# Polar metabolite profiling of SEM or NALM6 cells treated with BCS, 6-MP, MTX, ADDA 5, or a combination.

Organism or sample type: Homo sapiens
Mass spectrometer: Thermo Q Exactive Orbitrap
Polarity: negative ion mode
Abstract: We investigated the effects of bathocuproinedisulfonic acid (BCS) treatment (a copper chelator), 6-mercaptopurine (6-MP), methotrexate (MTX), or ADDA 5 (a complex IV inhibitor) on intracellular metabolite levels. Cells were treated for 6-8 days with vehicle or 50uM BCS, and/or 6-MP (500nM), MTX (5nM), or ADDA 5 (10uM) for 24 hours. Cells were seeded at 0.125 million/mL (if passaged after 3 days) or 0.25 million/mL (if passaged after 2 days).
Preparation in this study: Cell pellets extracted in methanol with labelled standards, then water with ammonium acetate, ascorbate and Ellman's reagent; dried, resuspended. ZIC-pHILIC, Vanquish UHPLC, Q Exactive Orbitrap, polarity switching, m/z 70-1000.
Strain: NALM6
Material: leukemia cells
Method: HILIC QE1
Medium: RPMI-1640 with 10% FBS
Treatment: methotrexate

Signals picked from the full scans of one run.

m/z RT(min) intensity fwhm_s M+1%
365.084 10.05 3.3e6 7 -
338.074 10.05 1.3e6 6 13
266.089 10.05 1.3e6 6 10
394.016 10.05 1.2e6 6 -
335.074 10.05 7.0e5 9 -
136.033 10.06 2.0e6 6 -
88.988 10.08 2.6e6 11 -
74.025 10.08 9.3e5 6 -
112.988 10.08 7.4e5 11 -
86.025 10.08 7.3e5 8 -
83.025 10.08 7.2e5 8 -
98.025 10.08 7.2e5 8 -
78.959 10.08 6.5e5 6 -
76.988 10.11 1.3e6 6 -
180.028 10.16 5.9e5 8 -
437.019 10.19 6.2e6 3 17
393.013 10.19 5.5e6 3 14
365.084 10.19 5.4e6 3 11
578.960 10.19 2.6e6 3 -
164.057 10.19 2.0e6 18 -
392.016 10.19 1.4e6 3 -
423.054 10.19 1.2e6 4 -
426.955 10.19 1.1e6 3 16
273.073 10.19 1.1e6 4 -
266.088 10.19 1.0e6 8 -
338.074 10.19 9.8e5 5 -
335.074 10.19 9.6e5 4 -
255.233 10.19 8.9e5 3 -
423.000 10.19 8.5e5 4 -
294.084 10.19 6.9e5 3 -
573.107 10.19 6.9e5 3 34
459.002 10.19 6.6e5 4 6
381.982 10.19 6.5e5 5 -
348.058 10.19 6.1e5 15 -
422.985 10.19 5.9e5 13 -
452.995 10.19 5.3e5 3 -
435.078 10.19 4.7e5 4 -
135.024 10.22 2.6e6 10 -
135.020 10.22 5.3e5 10 -
135.023 10.24 9.0e5 8 -
351.038 10.27 4.7e6 5 -
306.986 10.27 4.7e6 5 14
456.994 10.27 4.4e6 5 20
578.961 10.27 3.2e6 4 30
379.033 10.27 2.9e6 8 14
307.048 10.27 2.4e6 5 11
157.012 10.27 1.9e6 18 -
279.053 10.27 1.8e6 9 14
335.017 10.27 1.5e6 9 -
396.961 10.27 1.5e6 5 -
458.041 10.27 1.4e6 8 22
350.042 10.27 1.3e6 6 -
534.972 10.27 1.2e6 4 13
332.063 10.27 1.2e6 8 -
381.982 10.27 9.8e5 4 -
438.983 10.27 9.0e5 5 10
306.052 10.27 8.2e5 5 -
378.037 10.27 7.8e5 14 -
394.016 10.27 7.3e5 15 -
647.006 10.27 6.7e5 4 -
310.989 10.27 6.3e5 8 -
239.004 10.27 6.2e5 4 -
105.758 10.27 5.1e5 8 -
217.036 10.27 5.0e5 10 -
328.032 10.27 4.9e5 3 18
276.988 10.27 4.7e5 6 -
602.989 10.27 4.3e5 14 -
735.981 10.30 5.0e6 11 27
529.957 10.30 1.2e6 11 -
366.971 10.30 1.0e6 5 -
364.991 10.30 6.4e5 9 -
409.100 10.30 4.7e5 16 -
392.904 10.32 1.6e6 12 25
346.056 10.32 1.1e6 10 23
75.009 10.35 5.2e6 8 -
134.048 10.35 3.2e6 13 -
257.982 10.35 2.8e6 13 17
135.034 10.35 2.6e6 16 -
415.038 10.35 2.5e6 5 13
228.997 10.35 2.3e6 8 6
528.960 10.35 2.1e6 12 -
367.487 10.35 1.9e6 11 23
264.474 10.35 1.8e6 11 22
282.021 10.35 1.6e6 10 -
155.000 10.35 1.1e6 11 -
284.979 10.35 1.0e6 6 27
402.996 10.35 8.9e5 10 -
350.976 10.35 7.5e5 13 -
135.038 10.35 7.3e5 13 -
545.969 10.35 6.7e5 12 -
200.998 10.35 6.3e5 11 -
135.072 10.35 5.8e5 6 -
559.909 10.35 5.7e5 6 -
516.974 10.35 5.7e5 8 28
293.176 10.35 5.7e5 9 -
266.979 10.35 5.2e5 8 -
279.450 10.35 5.2e5 5 -
277.018 10.35 5.1e5 8 -
134.988 10.35 4.9e5 15 -
362.085 10.35 4.7e5 8 -
289.116 10.35 4.7e5 5 -
154.981 10.35 4.4e5 21 -
266.052 10.35 4.3e5 9 -
570.965 10.35 4.3e5 9 -
127.004 10.38 5.5e6 26 7
111.009 10.38 4.7e6 6 6
101.024 10.38 3.4e6 6 -
117.019 10.38 2.2e6 18 -
99.009 10.38 2.2e6 5 -
110.025 10.38 2.1e6 26 -
89.025 10.38 1.9e6 6 -
166.015 10.38 1.0e6 6 -
152.989 10.38 8.3e5 16 -
100.041 10.38 8.2e5 6 -
172.958 10.38 6.4e5 8 -
153.031 10.38 5.8e5 24 -
161.026 10.38 4.9e5 6 -
106.996 10.40 3.9e6 24 -
135.025 10.40 1.7e6 11 -
156.030 10.40 7.8e5 19 -
576.031 10.42 8.3e5 13 -
357.970 10.43 7.1e6 8 -
407.028 10.43 2.4e6 5 -
302.052 10.43 2.0e6 5 9
279.053 10.43 1.4e6 6 -
335.074 10.43 1.2e6 8 -
404.028 10.43 7.8e5 5 -
309.047 10.43 7.8e5 4 -
549.970 10.43 7.5e5 10 -
280.029 10.43 7.4e5 5 -
366.069 10.43 6.6e5 8 -
352.042 10.43 5.0e5 5 -
308.981 10.43 4.9e5 19 -
324.019 10.43 4.9e5 10 -
423.062 10.43 4.3e5 8 -
174.017 10.46 1.7e6 5 -
88.988 10.49 3.1e6 10 -
96.970 10.49 2.8e6 8 -
99.009 10.49 2.0e6 8 -
264.474 10.49 1.3e6 5 -
72.993 10.49 1.1e6 8 -
85.030 10.49 8.4e5 8 -
367.487 10.49 7.3e5 5 29
198.004 10.49 6.0e5 26 -
112.988 10.49 5.1e5 8 -
338.074 10.50 6.2e5 6 -
402.996 10.50 6.0e5 6 -
362.085 10.50 5.5e5 8 -
229.977 10.50 4.7e5 6 -
357.971 10.51 7.0e6 5 14
368.009 10.51 6.4e6 5 15
527.958 10.51 4.5e6 4 23
306.986 10.51 4.0e6 5 -
393.013 10.51 3.3e6 5 -
257.982 10.51 2.7e6 8 13
335.074 10.51 2.6e6 5 10
123.999 10.51 2.5e6 26 -
228.997 10.51 2.5e6 6 7
199.983 10.51 2.4e6 8 -
191.020 10.51 2.1e6 8 8
87.009 10.51 2.1e6 8 -
351.038 10.51 2.0e6 6 -
437.019 10.51 2.0e6 5 -
407.028 10.51 2.0e6 6 -
135.036 10.51 1.9e6 8 -
415.038 10.51 1.8e6 6 -
302.052 10.51 1.4e6 5 12
335.017 10.51 1.4e6 6 24
261.949 10.51 1.4e6 5 -
379.033 10.51 1.3e6 6 -
80.965 10.51 1.3e6 8 -
456.994 10.51 1.2e6 5 -
365.084 10.51 1.2e6 5 -
366.971 10.51 1.1e6 8 -
132.030 10.51 1.0e6 8 -
255.233 10.51 1.0e6 6 -
392.904 10.51 8.8e5 5 -
392.017 10.51 8.2e5 5 -
76.970 10.51 7.9e5 8 -
350.976 10.51 7.3e5 6 20
161.009 10.51 7.2e5 8 -
372.004 10.51 7.0e5 5 21
177.031 10.51 7.0e5 6 -
205.036 10.51 6.8e5 6 -
317.016 10.51 6.5e5 5 -
95.980 10.51 6.5e5 8 -
185.009 10.51 6.4e5 15 -
152.035 10.51 6.2e5 16 -
366.069 10.51 6.2e5 5 -
125.025 10.51 5.7e5 6 -
291.084 10.51 5.2e5 6 -
185.987 10.51 4.9e5 13 -
364.991 10.51 4.8e5 8 -
382.966 10.51 4.8e5 5 -
142.014 10.51 4.8e5 16 -
275.014 10.51 4.4e5 6 -
116.983 10.51 4.3e5 8 -
174.017 10.59 1.7e6 6 -
180.028 10.59 4.7e5 6 -
127.004 10.65 5.0e6 18 -
257.982 10.65 2.8e6 4 15
527.958 10.65 2.3e6 5 23
407.028 10.65 2.1e6 5 -
351.038 10.65 2.0e6 10 -
228.997 10.65 1.9e6 3 8
201.052 10.65 1.7e6 6 -
341.073 10.65 1.6e6 4 8
135.036 10.65 1.4e6 19 -
135.026 10.65 1.2e6 5 -
421.043 10.65 1.2e6 10 -
379.033 10.65 1.0e6 6 -
415.038 10.65 9.8e5 3 -
261.949 10.65 9.7e5 3 -
456.994 10.65 7.6e5 6 -
167.005 10.65 7.5e5 6 -
279.053 10.65 7.3e5 15 -
365.084 10.65 7.2e5 5 -
406.032 10.65 6.9e5 6 -
364.991 10.65 5.8e5 10 -
364.053 10.65 5.3e5 5 -
275.014 10.65 4.3e5 3 -
229.977 10.65 4.3e5 4 -
334.011 10.73 5.8e6 5 -
422.039 10.73 4.0e6 11 -
106.996 10.73 3.2e6 19 7
134.047 10.73 1.6e6 21 -
228.997 10.73 1.5e6 11 8
255.233 10.73 1.1e6 17 22
155.000 10.73 8.7e5 8 -
405.032 10.73 8.6e5 5 -
367.052 10.73 7.2e5 10 5
319.012 10.73 5.9e5 13 18
135.037 10.73 5.8e5 11 -
263.977 10.73 5.1e5 5 -
333.027 10.73 4.5e5 5 -
316.012 10.75 1.0e6 5 -
365.018 10.75 6.7e5 5 3
206.031 10.76 2.7e6 11 -
246.991 10.76 2.5e6 5 6
149.009 10.76 1.7e6 11 -
72.993 10.76 1.5e6 11 -
263.022 10.76 1.4e6 5 8
334.023 10.76 1.2e6 5 16
129.031 10.76 1.0e6 15 -
235.046 10.76 7.5e5 11 -
245.994 10.76 6.6e5 4 -
158.010 10.76 6.6e5 18 -
154.975 10.76 6.1e5 11 -
359.074 10.76 5.6e5 5 -
162.041 10.76 4.7e5 19 -
74.025 10.78 5.6e5 15 -
415.037 10.78 5.4e5 7 -
404.029 10.84 4.9e6 6 -
138.020 10.84 3.5e6 21 8
123.999 10.84 2.2e6 21 -
351.038 10.84 1.5e6 6 -
403.032 10.84 1.3e6 6 -
126.020 10.84 1.3e6 21 -
360.058 10.84 7.0e5 6 -
292.068 10.84 6.2e5 6 -
212.075 10.84 5.4e5 21 -
219.062 10.84 5.0e5 10 -
263.052 10.84 4.7e5 10 -
121.041 10.84 4.4e5 15 -
306.986 10.86 3.8e6 6 -
335.074 10.86 1.9e6 6 13
383.017 10.86 1.7e6 6 25
335.017 10.86 1.6e6 6 -
580.956 10.86 6.5e5 5 -
259.985 10.86 5.1e5 6 -
198.990 10.86 4.0e6 15 9
517.998 10.86 2.8e6 6 22
188.020 10.86 2.6e6 13 -
133.014 10.86 2.5e6 11 -
199.983 10.86 2.4e6 15 15
191.020 10.86 2.1e6 13 -
87.009 10.86 2.1e6 13 -
99.009 10.86 2.0e6 13 -
184.986 10.86 1.7e6 13 -
88.004 10.86 1.6e6 13 -
117.019 10.86 1.6e6 6 -
80.965 10.86 1.6e6 10 -
288.976 10.86 1.3e6 8 26
155.000 10.86 1.2e6 8 -
135.025 10.86 1.0e6 6 -
161.009 10.86 9.2e5 11 -
85.030 10.86 8.9e5 11 -
237.026 10.86 8.8e5 6 -
379.966 10.86 8.6e5 9 -
204.999 10.86 8.6e5 6 -
152.989 10.86 7.9e5 21 -
363.069 10.86 7.5e5 6 17
138.986 10.86 7.4e5 21 -
197.003 10.86 7.3e5 21 -
179.020 10.86 7.2e5 8 -
116.983 10.86 7.2e5 10 -
236.500 10.86 6.7e5 10 -
110.991 10.86 6.5e5 15 -
144.030 10.86 5.9e5 15 -
86.025 10.86 5.9e5 13 -
123.009 10.86 5.7e5 19 -
395.028 10.86 5.7e5 5 -
185.009 10.86 5.4e5 6 -
382.966 10.86 5.3e5 5 -
113.025 10.86 5.0e5 15 -
201.004 10.86 5.0e5 11 -
83.014 10.86 4.6e5 13 -
183.041 10.86 4.5e5 11 -
338.074 10.86 4.3e5 9 -
100.988 10.89 1.0e6 6 -
424.043 10.92 3.4e6 3 -
406.044 10.92 1.8e6 3 11
337.023 10.92 1.7e6 7 -
313.005 10.92 1.4e6 6 -
267.036 10.92 9.6e5 6 12
174.017 10.92 8.6e5 5 -
409.044 10.92 8.2e5 3 -
409.100 10.92 7.1e5 3 -
103.004 10.92 6.9e5 19 -
439.035 10.92 5.8e5 6 16
405.048 10.92 4.6e5 3 -
304.996 10.97 6.8e6 10 -
578.961 10.97 4.4e6 9 24
426.058 10.97 2.1e6 3 -
304.000 10.97 1.8e6 10 -
424.055 10.97 9.3e5 9 -
546.988 10.97 8.9e5 10 27
381.982 10.97 4.9e5 7 -
443.014 10.97 4.5e5 8 -
340.982 11.03 6.5e5 15 -
306.001 11.03 6.2e5 10 -
233.011 11.04 1.5e6 10 9
336.058 11.04 1.4e6 9 -
242.031 11.04 9.5e5 10 11
441.051 11.04 6.3e5 13 -
410.991 11.04 5.0e5 12 -
128.968 11.05 1.7e6 15 13
202.942 11.05 1.7e6 16 -
154.948 11.05 8.7e5 15 -
235.027 11.05 7.8e5 15 -
155.018 11.05 7.6e5 10 -
161.026 11.05 7.2e5 11 -
418.960 11.05 6.3e5 13 14
149.954 11.05 5.1e5 13 -
617.954 11.05 4.8e5 9 22
259.008 11.05 4.6e5 6 23
150.952 11.05 4.5e5 11 -
232.015 11.05 4.3e5 9 -
306.016 11.08 7.2e6 15 -
362.085 11.08 4.2e6 11 14
290.949 11.08 2.9e6 13 17
263.022 11.08 2.4e6 6 7
322.972 11.08 2.3e6 8 9
245.011 11.08 1.4e6 6 9
226.932 11.08 1.1e6 5 -
299.917 11.08 9.6e5 14 34
200.953 11.08 8.6e5 15 -
321.008 11.08 8.6e5 14 -
277.018 11.08 6.8e5 14 -
155.000 11.08 6.6e5 11 -
262.026 11.08 6.4e5 6 4
234.903 11.08 6.1e5 13 -
324.899 11.08 5.7e5 13 -
273.007 11.08 4.6e5 15 -
118.999 11.11 4.5e6 6 -
132.995 11.11 1.9e6 15 -
200.966 11.11 1.6e6 18 -
296.026 11.11 1.5e6 4 8
80.965 11.11 1.2e6 5 -
76.970 11.11 5.0e5 5 -
206.031 11.11 4.4e5 5 -
148.033 11.11 4.4e5 6 -
320.991 11.13 1.0e6 13 -
304.012 11.13 6.8e5 15 -
305.063 11.13 6.6e5 8 -
300.914 11.16 7.3e5 14 -
275.014 11.16 4.5e5 8 16
127.004 11.19 3.4e6 21 7
204.980 11.19 2.1e6 13 -
278.016 11.19 1.5e6 3 9
201.052 11.19 1.4e6 18 -
169.014 11.19 1.1e6 16 -
289.001 11.19 1.1e6 16 12
255.233 11.19 1.0e6 8 -
221.939 11.19 9.8e5 13 -
219.062 11.19 6.1e5 8 -
131.999 11.19 6.1e5 13 -
283.265 11.19 5.2e5 6 21
263.052 11.19 5.0e5 13 -
588.076 11.21 4.5e5 11 22
110.970 11.24 2.1e6 13 -
88.991 11.24 1.3e6 10 -
88.004 11.27 1.2e6 19 -
103.004 11.27 8.0e5 13 -
89.024 11.27 7.1e5 10 -
74.025 11.27 5.3e5 19 -
86.025 11.27 4.4e5 18 -
129.031 11.30 8.5e5 19 -
174.017 11.30 6.8e5 5 -
85.004 11.30 6.2e5 11 -
